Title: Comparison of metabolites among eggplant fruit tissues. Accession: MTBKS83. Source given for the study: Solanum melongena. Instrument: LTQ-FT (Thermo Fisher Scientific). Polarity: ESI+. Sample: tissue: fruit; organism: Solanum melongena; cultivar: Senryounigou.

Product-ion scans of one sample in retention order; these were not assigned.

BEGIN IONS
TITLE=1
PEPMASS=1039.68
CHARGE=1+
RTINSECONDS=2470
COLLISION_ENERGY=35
502.41 675
520.29 999
521.38 207
534.55 51
600.00 51
644.40 53
703.34 149
704.42 70
709.65 43
741.73 48
811.00 133
811.83 108
897.71 34
923.95 70
946.64 33
954.66 46
1009.60 45
END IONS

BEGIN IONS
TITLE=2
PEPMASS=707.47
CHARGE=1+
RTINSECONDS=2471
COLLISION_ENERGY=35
317.35 31
595.51 999
596.50 227
END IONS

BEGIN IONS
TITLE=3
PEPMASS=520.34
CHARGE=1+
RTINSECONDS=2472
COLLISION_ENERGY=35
184.05 999
185.11 42
502.41 491
503.44 116
END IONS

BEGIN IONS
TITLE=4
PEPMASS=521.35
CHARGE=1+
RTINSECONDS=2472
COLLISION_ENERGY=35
184.07 999
185.11 45
502.36 529
503.40 104
END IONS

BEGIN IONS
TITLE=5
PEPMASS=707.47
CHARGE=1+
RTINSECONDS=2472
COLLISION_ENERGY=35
317.49 36
595.53 999
596.54 176
END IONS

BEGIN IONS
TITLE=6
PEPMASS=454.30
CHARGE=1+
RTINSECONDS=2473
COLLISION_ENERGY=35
184.18 32
313.34 722
314.42 101
393.27 30
436.16 999
437.31 160
END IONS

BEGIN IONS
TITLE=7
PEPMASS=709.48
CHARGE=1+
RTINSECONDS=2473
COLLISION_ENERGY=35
317.38 51
595.51 760
596.53 694
597.51 999
598.62 211
END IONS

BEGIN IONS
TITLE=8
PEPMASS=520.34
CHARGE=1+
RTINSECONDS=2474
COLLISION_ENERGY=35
184.09 999
185.07 43
502.37 464
503.41 117
END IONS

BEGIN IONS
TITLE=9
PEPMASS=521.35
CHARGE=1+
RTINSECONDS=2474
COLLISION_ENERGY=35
184.11 999
185.20 59
502.46 586
503.38 119
END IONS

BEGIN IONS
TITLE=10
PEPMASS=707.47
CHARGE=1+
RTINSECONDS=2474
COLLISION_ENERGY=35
317.33 46
595.49 999
596.53 196
END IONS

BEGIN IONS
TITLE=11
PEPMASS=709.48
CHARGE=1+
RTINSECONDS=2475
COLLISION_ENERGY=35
317.40 45
595.56 774
596.52 644
597.52 999
598.63 181
END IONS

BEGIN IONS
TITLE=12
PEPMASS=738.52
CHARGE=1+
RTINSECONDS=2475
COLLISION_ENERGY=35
595.42 68
596.67 78
597.53 999
598.55 398
END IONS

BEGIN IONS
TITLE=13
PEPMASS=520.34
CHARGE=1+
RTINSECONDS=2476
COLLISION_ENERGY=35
184.07 999
185.19 43
502.44 451
503.48 118
END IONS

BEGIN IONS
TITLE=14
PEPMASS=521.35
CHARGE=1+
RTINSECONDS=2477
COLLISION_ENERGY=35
184.11 999
185.21 52
502.43 509
503.40 133
END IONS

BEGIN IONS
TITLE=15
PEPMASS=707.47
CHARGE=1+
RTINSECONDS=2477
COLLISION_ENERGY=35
595.52 999
596.52 182
END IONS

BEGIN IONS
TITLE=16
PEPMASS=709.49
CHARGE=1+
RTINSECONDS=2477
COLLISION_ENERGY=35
317.32 37
595.55 692
596.55 582
597.54 999
598.53 233
END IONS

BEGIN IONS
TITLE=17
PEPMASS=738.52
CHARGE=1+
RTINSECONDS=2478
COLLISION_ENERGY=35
595.43 88
597.46 999
598.49 422
END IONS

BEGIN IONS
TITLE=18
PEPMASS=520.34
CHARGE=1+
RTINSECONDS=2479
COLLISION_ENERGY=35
184.11 999
185.19 44
502.43 488
503.44 115
END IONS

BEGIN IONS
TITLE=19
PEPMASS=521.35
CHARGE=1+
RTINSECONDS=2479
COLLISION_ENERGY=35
184.12 999
185.19 54
502.40 527
503.42 132
END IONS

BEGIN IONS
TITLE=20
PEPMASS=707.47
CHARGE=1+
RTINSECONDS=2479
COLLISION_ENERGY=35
317.36 40
595.50 999
596.51 195
END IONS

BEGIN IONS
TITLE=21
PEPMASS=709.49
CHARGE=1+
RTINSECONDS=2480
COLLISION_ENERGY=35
317.29 48
595.53 674
596.49 654
597.50 999
598.53 227
END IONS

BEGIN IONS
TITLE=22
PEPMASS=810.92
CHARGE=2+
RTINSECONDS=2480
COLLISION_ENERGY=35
666.13 333
680.08 999
680.89 206
722.37 199
723.06 184
736.34 992
737.10 998
737.91 85
788.17 275
793.17 139
994.49 79
1065.44 123
1066.58 127
1164.58 322
1165.55 249
1166.65 90
1221.61 154
1222.59 131
END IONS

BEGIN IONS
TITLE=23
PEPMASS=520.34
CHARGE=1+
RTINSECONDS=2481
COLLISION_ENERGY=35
184.11 999
185.14 46
502.45 473
503.42 114
END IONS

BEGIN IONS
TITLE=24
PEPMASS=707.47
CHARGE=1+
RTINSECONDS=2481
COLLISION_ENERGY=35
595.52 999
596.61 229
END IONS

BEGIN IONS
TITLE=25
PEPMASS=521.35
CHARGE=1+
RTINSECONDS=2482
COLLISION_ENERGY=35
184.11 999
185.09 54
502.44 526
503.40 139
END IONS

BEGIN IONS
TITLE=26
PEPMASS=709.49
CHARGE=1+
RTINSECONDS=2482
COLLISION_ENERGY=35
317.29 44
595.55 703
596.54 694
597.53 999
598.60 247
END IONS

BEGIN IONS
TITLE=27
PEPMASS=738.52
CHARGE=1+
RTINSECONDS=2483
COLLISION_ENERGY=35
595.42 85
596.85 131
597.55 999
598.48 395
END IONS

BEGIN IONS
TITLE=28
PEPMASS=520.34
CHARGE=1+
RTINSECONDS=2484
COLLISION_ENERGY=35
184.09 999
185.17 55
502.39 438
503.48 103
END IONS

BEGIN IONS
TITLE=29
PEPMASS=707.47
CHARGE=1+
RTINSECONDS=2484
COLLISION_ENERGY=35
317.28 50
595.53 999
596.55 268
END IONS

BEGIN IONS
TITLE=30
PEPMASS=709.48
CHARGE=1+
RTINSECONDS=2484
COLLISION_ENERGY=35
317.30 41
595.52 765
596.58 608
597.52 999
598.53 204
END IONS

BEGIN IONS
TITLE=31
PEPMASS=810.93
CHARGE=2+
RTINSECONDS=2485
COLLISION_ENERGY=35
665.87 232
666.70 140
679.84 643
680.59 556
681.53 88
722.72 290
736.38 999
737.10 907
738.13 104
787.90 175
788.64 138
793.24 124
1065.57 98
1066.49 89
1164.57 288
1165.65 158
1221.68 155
1222.65 82
END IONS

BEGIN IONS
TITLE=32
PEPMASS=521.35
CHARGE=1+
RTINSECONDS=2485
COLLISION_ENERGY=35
184.11 999
185.14 55
502.45 571
503.44 120
END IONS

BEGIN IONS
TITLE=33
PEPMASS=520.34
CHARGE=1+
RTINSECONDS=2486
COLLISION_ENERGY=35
184.14 999
185.10 36
502.43 439
503.47 119
END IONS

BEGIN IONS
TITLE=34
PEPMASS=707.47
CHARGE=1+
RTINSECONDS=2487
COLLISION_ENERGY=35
595.47 999
596.53 212
END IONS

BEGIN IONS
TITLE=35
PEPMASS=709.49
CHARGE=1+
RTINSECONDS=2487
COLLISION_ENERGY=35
317.41 51
595.48 696
596.52 624
597.51 999
598.68 260
END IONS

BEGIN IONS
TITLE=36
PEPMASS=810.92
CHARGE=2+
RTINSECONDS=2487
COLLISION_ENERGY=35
665.90 139
666.52 125
680.12 999
681.16 193
722.68 231
727.68 75
736.38 917
737.10 953
738.03 65
788.02 288
793.66 121
994.51 92
1065.52 140
1066.57 80
1164.64 289
1165.61 145
1166.62 66
1221.59 138
END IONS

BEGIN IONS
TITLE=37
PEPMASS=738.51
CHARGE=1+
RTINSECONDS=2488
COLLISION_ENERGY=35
595.45 145
596.63 92
597.55 999
598.53 398
END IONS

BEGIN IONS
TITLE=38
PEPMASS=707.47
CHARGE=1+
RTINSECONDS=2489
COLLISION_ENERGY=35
317.33 52
595.52 999
596.53 253
END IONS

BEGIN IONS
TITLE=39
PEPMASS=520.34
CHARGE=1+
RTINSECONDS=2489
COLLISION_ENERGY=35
184.08 999
185.18 54
502.38 483
503.41 128
END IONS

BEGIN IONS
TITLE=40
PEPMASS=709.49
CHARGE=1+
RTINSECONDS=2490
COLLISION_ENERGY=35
317.37 44
595.55 713
596.52 607
597.55 999
598.54 208
END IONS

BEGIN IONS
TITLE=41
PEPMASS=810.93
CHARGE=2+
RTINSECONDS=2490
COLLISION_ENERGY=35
666.09 152
667.11 48
680.08 527
680.95 105
722.52 78
723.21 53
727.68 50
736.56 999
737.55 235
788.08 151
793.19 55
994.53 42
1065.59 74
1066.62 43
1164.58 194
1165.61 98
1221.55 74
1222.67 39
END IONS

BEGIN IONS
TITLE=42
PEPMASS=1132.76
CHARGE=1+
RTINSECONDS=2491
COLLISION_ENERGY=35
665.39 43
1043.31 33
1101.45 999
1102.59 51
END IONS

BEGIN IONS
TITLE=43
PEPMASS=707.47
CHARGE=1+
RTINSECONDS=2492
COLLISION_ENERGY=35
317.30 32
595.46 999
596.48 224
END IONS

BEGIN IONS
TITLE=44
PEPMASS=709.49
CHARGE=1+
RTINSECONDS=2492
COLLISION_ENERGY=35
317.28 47
595.52 716
596.57 589
597.54 999
598.57 219
END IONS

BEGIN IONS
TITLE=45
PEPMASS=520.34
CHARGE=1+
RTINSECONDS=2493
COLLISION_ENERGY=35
184.17 999
185.12 50
502.44 472
503.47 130
END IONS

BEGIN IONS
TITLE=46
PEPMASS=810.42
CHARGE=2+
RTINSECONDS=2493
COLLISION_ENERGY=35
666.07 330
680.11 908
681.08 134
722.40 175
723.16 102
727.83 121
736.36 807
737.11 999
788.15 246
793.22 114
994.45 71
1065.51 115
1066.51 73
1164.59 246
1165.63 148
1166.71 61
1221.64 143
1222.70 74
END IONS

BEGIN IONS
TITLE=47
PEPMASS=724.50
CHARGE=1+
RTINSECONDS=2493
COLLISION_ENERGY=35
595.49 999
596.74 31
707.37 231
END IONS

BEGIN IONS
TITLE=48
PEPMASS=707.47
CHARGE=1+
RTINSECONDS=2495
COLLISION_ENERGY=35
595.49 999
596.51 215
END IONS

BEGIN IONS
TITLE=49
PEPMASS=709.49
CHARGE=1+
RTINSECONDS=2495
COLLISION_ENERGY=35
317.32 45
595.55 738
596.53 774
597.49 999
598.48 239
END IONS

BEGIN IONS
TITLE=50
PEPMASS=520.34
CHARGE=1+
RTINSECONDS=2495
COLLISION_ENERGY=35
184.15 999
185.16 50
502.47 483
503.47 129
END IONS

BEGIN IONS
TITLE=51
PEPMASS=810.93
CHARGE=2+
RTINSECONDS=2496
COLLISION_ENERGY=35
666.09 151
680.06 586
680.95 139
722.64 133
727.73 57
736.61 999
737.53 165
788.22 141
789.08 62
793.20 85
994.54 46
1065.54 96
1066.49 45
1164.60 194
1165.61 142
1166.66 44
1221.53 107
1222.62 69
END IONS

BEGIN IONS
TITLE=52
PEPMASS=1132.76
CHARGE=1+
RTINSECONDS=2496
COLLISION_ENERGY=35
665.46 36
892.41 30
1043.39 46
1101.47 999
1102.45 45
END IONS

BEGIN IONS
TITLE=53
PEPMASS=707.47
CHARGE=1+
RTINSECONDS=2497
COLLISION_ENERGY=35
317.34 38
595.51 999
596.63 167
END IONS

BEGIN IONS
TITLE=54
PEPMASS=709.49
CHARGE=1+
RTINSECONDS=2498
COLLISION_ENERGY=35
595.51 768
596.48 676
597.51 999
598.66 229
END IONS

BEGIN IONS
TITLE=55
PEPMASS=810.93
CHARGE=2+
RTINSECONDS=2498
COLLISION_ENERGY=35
666.14 280
666.96 82
680.08 999
681.05 189
722.67 257
723.61 61
728.12 95
736.38 999
737.08 913
737.98 75
788.28 303
793.27 125
1065.52 131
1066.58 85
1164.52 309
1165.57 207
1221.66 114
1222.62 106
END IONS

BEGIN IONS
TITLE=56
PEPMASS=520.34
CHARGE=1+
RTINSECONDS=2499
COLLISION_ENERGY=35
184.14 999
185.11 51
502.41 447
503.40 155
END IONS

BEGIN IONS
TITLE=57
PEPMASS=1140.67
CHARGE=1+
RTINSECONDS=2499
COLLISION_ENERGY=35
1010.66 54
1081.62 999
1082.69 621
1083.66 224
1084.75 61
1121.68 365
1122.70 253
1123.75 87
1124.66 36
END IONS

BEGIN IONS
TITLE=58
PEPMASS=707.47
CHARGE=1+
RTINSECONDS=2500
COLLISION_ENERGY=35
317.37 35
595.47 999
596.57 238
END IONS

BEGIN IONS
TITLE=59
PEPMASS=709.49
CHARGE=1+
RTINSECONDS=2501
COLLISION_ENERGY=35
317.36 54
595.50 740
596.49 651
597.52 999
598.53 221
END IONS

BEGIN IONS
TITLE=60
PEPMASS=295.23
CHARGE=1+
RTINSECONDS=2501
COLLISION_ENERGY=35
277.20 999
278.23 74
END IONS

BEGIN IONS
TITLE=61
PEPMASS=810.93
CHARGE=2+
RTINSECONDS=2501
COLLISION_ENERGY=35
666.12 345
680.11 999
681.08 160
722.64 319
727.66 106
736.40 863
737.16 797
738.00 97
788.16 262
793.26 139
794.22 58
1065.54 141
1066.49 102
1164.62 309
1165.67 219
1166.65 57
1221.71 112
1222.68 100
END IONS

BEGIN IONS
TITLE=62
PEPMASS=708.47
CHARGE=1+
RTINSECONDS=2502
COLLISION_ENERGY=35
317.35 35
595.52 999
596.53 362
597.52 341
END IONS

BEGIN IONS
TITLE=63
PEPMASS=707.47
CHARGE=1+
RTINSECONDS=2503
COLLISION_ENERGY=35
317.31 31
577.61 36
595.46 999
596.53 182
END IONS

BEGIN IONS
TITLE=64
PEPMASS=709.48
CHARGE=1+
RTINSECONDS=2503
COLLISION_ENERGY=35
317.33 45
595.56 821
596.62 853
597.55 999
598.58 236
END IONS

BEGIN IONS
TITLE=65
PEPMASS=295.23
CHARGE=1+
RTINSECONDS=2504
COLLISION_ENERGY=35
277.23 999
278.30 70
END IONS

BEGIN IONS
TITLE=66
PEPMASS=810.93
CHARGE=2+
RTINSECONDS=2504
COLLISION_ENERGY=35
666.12 333
680.16 943
681.03 181
722.36 172
722.98 98
728.06 85
736.31 960
737.09 999
738.19 80
788.14 313
789.10 103
793.08 89
1065.47 181
1066.48 89
1164.63 380
1165.67 184
1221.65 172
1222.70 84
END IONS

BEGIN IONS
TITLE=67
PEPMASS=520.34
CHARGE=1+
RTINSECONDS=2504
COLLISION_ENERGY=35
184.18 999
502.39 711
503.38 170
END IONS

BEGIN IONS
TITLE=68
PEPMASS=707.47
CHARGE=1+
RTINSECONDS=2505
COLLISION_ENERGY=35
595.47 999
596.56 277
END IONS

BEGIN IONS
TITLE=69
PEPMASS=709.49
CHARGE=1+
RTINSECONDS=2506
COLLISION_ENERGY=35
317.24 63
595.51 767
596.49 679
597.49 999
598.52 235
END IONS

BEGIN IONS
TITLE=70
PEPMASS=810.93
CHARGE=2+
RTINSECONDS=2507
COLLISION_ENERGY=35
666.04 145
679.84 372
680.59 335
722.57 191
723.58 48
727.73 56
736.62 999
737.54 184
788.23 181
789.13 35
793.60 95
1065.54 102
1066.55 55
1164.56 187
1165.60 135
1166.66 42
1221.57 78
1222.58 64
END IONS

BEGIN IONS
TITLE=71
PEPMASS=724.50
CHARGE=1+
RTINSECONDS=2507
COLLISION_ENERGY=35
595.48 999
596.54 49
707.32 236
END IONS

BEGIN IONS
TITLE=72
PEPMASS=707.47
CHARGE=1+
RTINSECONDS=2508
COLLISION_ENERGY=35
317.37 45
595.45 999
596.57 180
END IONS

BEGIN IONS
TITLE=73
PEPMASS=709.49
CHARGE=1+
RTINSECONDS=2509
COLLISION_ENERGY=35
317.28 36
595.56 716
596.54 617
597.52 999
598.52 193
END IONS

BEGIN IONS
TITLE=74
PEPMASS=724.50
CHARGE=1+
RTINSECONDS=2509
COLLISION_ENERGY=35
595.47 999
596.52 59
707.31 251
END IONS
